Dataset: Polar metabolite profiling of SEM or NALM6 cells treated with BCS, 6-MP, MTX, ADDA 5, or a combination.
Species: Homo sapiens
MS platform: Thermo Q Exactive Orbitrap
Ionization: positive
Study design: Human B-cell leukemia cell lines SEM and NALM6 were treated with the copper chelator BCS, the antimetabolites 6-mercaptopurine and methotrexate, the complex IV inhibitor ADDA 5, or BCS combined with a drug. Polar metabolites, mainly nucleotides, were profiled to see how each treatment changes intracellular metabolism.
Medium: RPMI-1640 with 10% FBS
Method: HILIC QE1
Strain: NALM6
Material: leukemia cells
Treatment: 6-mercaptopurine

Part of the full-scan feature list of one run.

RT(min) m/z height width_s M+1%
6.52 251.095 4.7e5 31 -
6.52 149.026 4.6e5 16 -
6.52 201.050 3.2e5 50 -
6.52 146.044 2.7e5 59 -
6.52 212.055 2.3e5 69 -
6.52 202.118 2.0e5 59 -
6.52 273.107 1.7e5 67 -
6.52 146.980 1.7e5 69 -
6.52 304.113 1.5e5 67 -
6.52 277.074 1.3e5 14 -
6.54 349.087 6.9e5 6 -
6.54 292.113 3.7e5 24 -
6.54 181.060 2.8e5 16 -
6.54 199.107 2.5e5 19 -
6.54 285.071 2.5e5 40 -
6.54 339.081 1.9e5 22 -
6.54 337.030 1.6e5 29 -
6.54 349.123 1.5e5 58 -
6.54 176.081 1.5e5 16 -
6.54 285.107 1.3e5 14 -
6.54 190.097 1.1e5 16 -
6.54 110.071 1.1e5 6 -
6.60 171.112 5.0e5 82 -
6.60 256.044 3.6e5 45 -
6.60 215.102 3.4e5 26 -
6.60 379.086 2.6e5 11 -
6.60 318.079 2.4e5 22 -
6.60 227.102 1.7e5 55 -
6.60 154.043 1.7e5 16 -
6.60 245.113 1.4e5 18 -
6.60 572.116 1.1e5 21 -
6.62 295.113 2.3e5 55 -
6.62 328.110 1.9e5 61 -
6.62 203.055 1.7e5 11 -
6.62 810.130 1.6e5 23 -
6.62 410.373 1.2e5 45 -
6.65 208.045 3.4e5 35 -
6.65 85.076 9.9e4 6 -
6.65 84.064 7.8e4 19 -
6.68 225.047 7.3e5 14 -
6.68 164.055 5.2e5 59 -
6.68 244.190 2.1e5 72 -
6.68 301.059 2.1e5 13 -
6.68 203.074 2.1e5 10 -
6.68 219.061 1.9e5 19 -
6.68 138.091 1.2e5 11 -
6.68 228.232 1.0e5 47 -
6.68 102.091 9.4e4 11 -
6.70 178.071 7.5e5 19 -
6.70 223.100 9.0e4 10 -
6.70 140.053 8.2e4 13 -
6.73 243.097 6.3e5 29 -
6.73 319.004 5.6e5 19 -
6.73 266.086 4.9e5 76 -
6.73 260.076 4.8e5 61 -
6.73 252.107 4.6e5 61 -
6.73 149.034 2.9e5 22 -
6.73 160.060 2.9e5 32 -
6.73 444.379 2.7e5 64 -
6.73 169.017 2.5e5 14 -
6.73 320.097 2.1e5 37 -
6.73 279.118 1.9e5 35 -
6.73 353.043 1.5e5 16 -
6.73 461.206 1.5e5 87 -
6.73 368.108 1.5e5 27 -
6.73 762.590 1.3e5 53 -
6.73 190.107 1.3e5 13 -
6.73 154.061 1.1e5 19 -
6.73 282.132 1.1e5 14 -
6.73 352.320 1.1e5 58 -
6.73 412.389 9.8e4 14 -
6.73 312.126 9.7e4 14 -
6.73 307.113 8.6e4 11 -
6.73 188.091 8.1e4 14 -
6.76 358.124 5.3e5 31 -
6.76 269.039 3.8e5 16 -
6.76 305.097 3.7e5 34 -
6.76 109.039 2.5e5 18 -
6.76 396.198 2.3e5 75 -
6.76 395.054 2.3e5 19 -
6.76 334.112 2.2e5 21 -
6.76 216.050 1.9e5 14 -
6.76 407.020 1.8e5 29 -
6.76 426.096 1.6e5 16 -
6.76 204.063 1.6e5 13 -
6.76 209.003 1.5e5 27 -
6.76 318.092 1.5e5 11 -
6.76 185.044 1.4e5 19 -
6.76 107.060 1.4e5 51 -
6.76 239.148 1.4e5 31 -
6.76 344.097 1.3e5 53 -
6.76 186.052 1.2e5 14 -
6.76 306.117 9.8e4 16 -
6.76 194.117 9.3e4 40 -
6.76 379.134 8.5e4 10 -
6.78 238.082 1.2e5 34 -
6.81 88.112 4.6e5 29 -
6.81 159.076 3.5e5 32 -
6.81 89.034 3.1e5 18 -
6.81 104.070 3.0e5 48 -
6.81 235.092 2.7e5 43 -
6.81 129.065 2.6e5 13 -
6.81 117.066 2.0e5 13 -
6.81 150.066 1.8e5 29 -
6.81 171.040 1.8e5 64 -
6.81 373.123 1.4e5 42 -
6.81 119.081 1.4e5 14 -
6.81 176.091 1.1e5 19 -
6.81 100.039 1.1e5 26 -
6.81 163.071 1.1e5 26 -
6.84 293.097 7.1e5 87 -
6.84 294.081 5.0e5 96 -
6.84 326.088 3.5e5 10 -
6.84 342.048 3.4e5 6 -
6.84 354.083 3.1e5 6 -
6.84 298.093 2.8e5 16 -
6.84 370.043 2.3e5 10 -
6.84 146.081 1.8e5 34 -
6.84 305.133 1.6e5 18 -
6.84 380.118 1.4e5 82 -
6.84 424.107 1.1e5 16 -
6.84 330.081 1.0e5 24 -
6.84 139.086 1.0e5 18 -
6.84 335.108 9.9e4 34 -
6.84 324.092 9.4e4 21 -
6.86 666.131 3.5e5 18 -
6.86 463.118 2.9e5 26 -
6.86 124.102 2.0e5 37 -
6.86 292.065 1.8e5 21 -
6.86 220.100 1.2e5 18 -
6.86 522.250 1.0e5 14 -
6.86 177.087 1.0e5 18 -
6.86 272.075 8.3e4 19 -
6.89 297.134 2.3e5 79 -
6.89 350.156 1.1e5 59 -
6.89 663.451 1.1e5 13 -
6.89 242.113 1.0e5 27 -
6.94 191.066 7.3e5 45 -
6.94 172.060 6.5e5 37 -
6.94 410.082 2.7e5 21 -
6.94 237.107 1.6e5 26 -
6.94 374.118 1.6e5 58 -
6.94 118.050 1.5e5 37 -
6.94 404.129 1.5e5 29 -
6.94 381.053 1.4e5 19 -
6.94 418.144 1.3e5 53 -
6.94 331.043 1.3e5 14 -
6.94 160.096 1.2e5 34 -
6.94 332.108 1.0e5 39 -
6.94 200.183 9.4e4 31 -
6.94 406.069 8.4e4 10 -
6.94 131.085 8.2e4 18 -
6.94 393.289 6.9e4 16 -
6.97 271.092 4.5e5 27 -
6.97 264.071 3.2e5 64 -
6.97 261.071 2.6e5 35 -
6.97 254.107 2.4e5 77 -
6.97 202.180 1.1e5 64 -
6.97 174.127 1.1e5 37 -
6.97 356.167 1.1e5 42 -
6.97 97.039 1.1e5 24 -
6.97 102.091 1.0e5 63 -
6.97 223.092 1.0e5 31 -
6.97 178.122 9.3e4 11 -
6.97 128.070 9.0e4 42 -
6.97 84.064 8.2e4 16 -
7.00 281.139 3.2e5 87 -
7.00 168.076 2.8e5 42 -
7.00 253.117 2.4e5 45 -
7.00 267.083 1.4e5 66 -
7.00 228.061 1.2e5 37 -
7.00 436.222 1.2e5 14 -
7.00 262.103 1.1e5 24 -
7.00 354.227 1.0e5 24 -
7.00 412.389 9.5e4 8 -
7.03 155.092 4.1e5 103 -
7.03 163.097 2.1e5 10 -
7.03 314.097 1.5e5 35 -
7.03 279.158 1.5e5 125 -
7.03 154.080 1.2e5 27 -
7.03 248.123 1.2e5 35 -
7.03 117.066 1.1e5 40 -
7.03 345.103 1.0e5 23 -
7.03 176.055 9.8e4 29 -
7.03 84.055 9.3e4 19 -
7.05 124.124 6.1e5 21 -
7.05 124.079 3.7e5 13 -
7.05 136.021 1.7e5 18 -
7.05 89.071 1.2e5 45 -
7.05 165.113 1.1e5 14 -
7.08 344.058 1.0e5 21 -
7.08 294.069 9.4e4 11 -
7.11 202.034 3.3e5 26 -
7.11 224.066 2.3e5 21 -
7.11 280.102 1.9e5 66 -
7.11 403.117 1.2e5 42 -
7.11 206.055 1.2e5 10 -
7.11 513.145 1.0e5 26 -
7.11 537.190 9.9e4 31 -
7.11 254.121 9.8e4 24 -
7.11 258.079 9.5e4 23 -
7.11 138.091 9.4e4 18 -
7.11 290.097 9.1e4 16 -
7.11 282.117 8.2e4 19 -
7.11 424.107 7.2e4 14 -
7.13 319.076 7.4e5 24 -
7.13 272.087 5.2e5 21 -
7.13 319.124 2.9e5 18 -
7.13 349.076 2.2e5 24 -
7.13 391.134 1.6e5 21 -
7.13 73.076 1.3e5 31 -
7.13 219.056 1.2e5 69 -
7.13 364.123 9.8e4 26 -
7.13 346.124 8.6e4 11 -
7.13 282.132 8.6e4 14 -
7.13 152.070 7.9e4 21 -
7.13 311.086 7.3e4 16 -
7.16 208.081 4.4e5 47 -
7.16 245.113 9.4e4 23 -
7.16 378.169 8.7e4 23 -
7.16 357.139 7.5e4 19 -
7.19 299.086 8.4e4 18 -
7.21 166.090 3.4e5 24 -
7.21 263.087 3.2e5 34 -
7.21 401.213 9.9e4 19 -
7.24 277.102 4.0e5 88 -
7.24 232.100 1.4e5 35 -
7.24 214.032 1.2e5 16 -
7.24 305.069 1.2e5 31 -
7.24 381.038 1.1e5 21 -
7.24 243.061 1.0e5 29 -
7.27 392.118 3.9e5 29 -
7.27 332.145 1.1e5 18 -
7.29 168.011 5.0e5 8 -
7.29 456.070 1.7e5 31 -
7.29 255.060 1.6e5 21 -
7.29 321.128 1.5e5 34 -
7.29 184.006 1.4e5 19 -
7.29 179.081 1.2e5 27 -
7.29 120.055 9.4e4 31 -
7.29 502.242 8.2e4 6 -
7.29 231.061 7.8e4 16 -
7.32 238.092 6.6e5 37 -
7.32 194.065 6.0e5 37 -
7.32 206.102 5.4e5 27 -
7.32 147.028 3.6e5 26 -
7.32 188.055 2.2e5 45 -
7.32 204.050 1.2e5 40 -
7.32 360.092 1.1e5 34 -
7.32 273.107 8.9e4 10 -
7.32 307.113 8.8e4 14 -
7.32 174.087 8.8e4 27 -
7.32 352.086 7.9e4 21 -
7.32 112.075 7.7e4 18 -
7.35 366.132 2.9e5 13 -
7.35 375.198 9.6e4 14 -
7.35 303.118 8.8e4 21 -
7.35 188.091 8.6e4 24 -
7.35 415.008 6.7e4 8 -
7.37 338.098 3.3e5 21 30
7.37 274.092 2.2e5 26 -
7.37 378.102 1.3e5 68 -
7.37 239.138 1.1e5 77 -
7.40 338.071 1.5e5 21 -
7.40 340.077 1.2e5 11 -
7.40 332.095 1.1e5 16 -
7.40 363.102 9.4e4 13 -
7.40 283.078 8.4e4 10 -
7.43 412.116 5.1e5 11 -
7.43 150.076 3.4e5 31 -
7.43 232.042 1.4e5 29 -
7.43 288.070 1.3e5 55 -
7.43 240.107 1.1e5 27 -
7.43 274.055 1.1e5 11 -
7.43 150.127 1.1e5 66 -
7.43 432.124 1.0e5 16 -
7.43 393.049 1.0e5 16 -
7.43 225.086 9.5e4 10 -
7.43 121.076 9.3e4 8 -
7.43 168.029 8.3e4 15 -
7.43 345.092 8.2e4 26 -
7.43 364.134 8.0e4 21 -
7.45 168.068 1.1e5 31 -
7.45 144.029 9.5e4 15 -
7.45 139.119 8.1e4 15 -
7.45 167.100 7.1e4 15 -
7.48 91.724 1.0e5 42 -
7.48 365.118 9.2e4 23 -
7.48 389.118 8.5e4 32 -
7.51 717.059 6.4e5 21 -
7.51 258.124 5.9e5 16 -
7.51 114.055 5.8e5 21 -
7.51 709.071 5.6e5 21 -
7.51 174.039 4.7e5 23 -
7.51 179.040 4.4e5 16 -
7.51 177.043 4.2e5 16 -
7.51 197.055 3.7e5 16 -
7.51 336.052 3.5e5 16 -
7.51 124.999 3.4e5 19 -
7.51 446.052 2.8e5 21 -
7.51 285.046 2.3e5 18 -
7.51 258.091 2.1e5 19 -
7.51 444.056 2.1e5 21 -
7.51 448.050 1.8e5 19 -
7.51 257.997 1.6e5 10 -
7.51 258.087 1.6e5 11 -
7.51 132.036 1.4e5 15 -
7.51 283.049 1.3e5 16 -
7.51 442.059 1.2e5 10 -
7.51 255.059 1.0e5 6 -
7.51 163.097 8.9e4 23 -
7.51 300.070 8.7e4 24 -
7.51 216.050 7.7e4 35 -
7.51 115.069 6.3e4 11 -
7.53 258.098 6.7e5 21 -
7.53 319.063 2.6e5 19 -
7.53 342.043 2.0e5 19 -
7.53 149.034 1.7e5 21 -
7.53 170.044 1.4e5 34 -
7.53 275.075 1.3e5 42 -
7.53 84.064 1.1e5 16 -
7.56 338.049 7.3e5 16 -
7.56 340.046 5.8e5 18 -
7.56 74.060 5.6e5 27 -
7.56 296.097 5.1e5 23 -
7.56 259.107 3.4e5 23 -
7.56 159.076 3.3e5 16 -
7.56 719.056 3.2e5 18 -
7.56 402.115 2.7e5 15 -
7.56 107.065 2.5e5 16 -
7.56 314.107 2.1e5 15 -
7.56 135.095 2.0e5 15 -
7.56 78.067 2.0e5 19 -
7.56 203.056 1.9e5 18 -
7.56 707.073 1.7e5 18 -
7.56 251.123 1.6e5 24 -
7.56 199.060 1.5e5 16 -
7.56 391.052 1.4e5 16 -
7.56 337.086 1.1e5 13 -
7.56 226.083 1.1e5 8 -
7.56 102.066 9.8e4 13 -
7.56 201.050 9.4e4 18 -
7.59 87.055 9.1e4 27 -
7.62 258.121 3.8e5 26 -
7.62 287.043 1.4e5 18 -
7.62 110.071 1.1e5 19 -
7.62 123.447 6.5e4 18 -
7.64 124.124 4.6e5 15 -
7.64 143.045 3.0e5 21 -
7.64 205.070 1.8e5 19 -
7.64 497.058 1.7e5 18 -
7.64 174.127 1.5e5 24 -
7.64 331.113 1.4e5 13 -
7.64 177.087 1.2e5 15 -
7.64 111.019 1.1e5 18 -
7.64 663.452 9.8e4 26 -
7.64 350.107 9.7e4 15 -
7.64 124.731 6.5e4 16 -
7.67 280.091 5.8e5 24 -
7.67 323.094 5.0e5 16 -
7.67 225.047 4.7e5 19 -
7.67 132.071 3.9e5 16 -
7.67 189.196 3.8e5 19 -
7.67 141.999 2.8e5 18 -
7.67 408.113 2.6e5 34 -
7.67 358.367 2.4e5 24 -
7.67 228.110 2.3e5 15 -
7.67 293.086 1.6e5 19 -
7.67 307.113 1.3e5 18 -
7.67 244.093 1.2e5 24 -
7.67 309.128 1.1e5 21 -
7.67 581.992 1.0e5 18 -
7.67 141.029 1.0e5 21 -
7.67 386.118 1.0e5 43 -
7.67 406.097 9.9e4 26 -
7.67 268.129 9.4e4 15 -
7.67 404.129 9.3e4 31 -
7.67 358.114 9.1e4 10 -
7.67 393.102 8.2e4 13 -
7.67 405.208 8.1e4 15 -
7.67 344.097 7.1e4 10 -
7.70 94.062 5.3e5 15 -
7.70 336.091 5.3e5 47 -
7.70 377.166 3.3e5 24 -
7.70 129.065 2.0e5 50 -
7.70 178.122 1.7e5 26 -
7.70 194.117 1.2e5 37 -
7.70 343.113 1.1e5 11 -
7.70 154.080 1.1e5 23 -
7.70 503.229 1.0e5 18 -
7.70 428.384 9.5e4 19 -
7.70 416.083 9.0e4 10 -
7.70 270.147 7.1e4 26 -
7.72 166.071 6.6e5 31 -
7.72 430.108 4.5e5 13 -
7.72 334.123 4.0e5 13 -
7.72 173.055 3.9e5 18 -
7.72 721.505 3.8e5 11 48
7.72 761.587 2.5e5 27 -
7.72 444.379 2.1e5 21 -
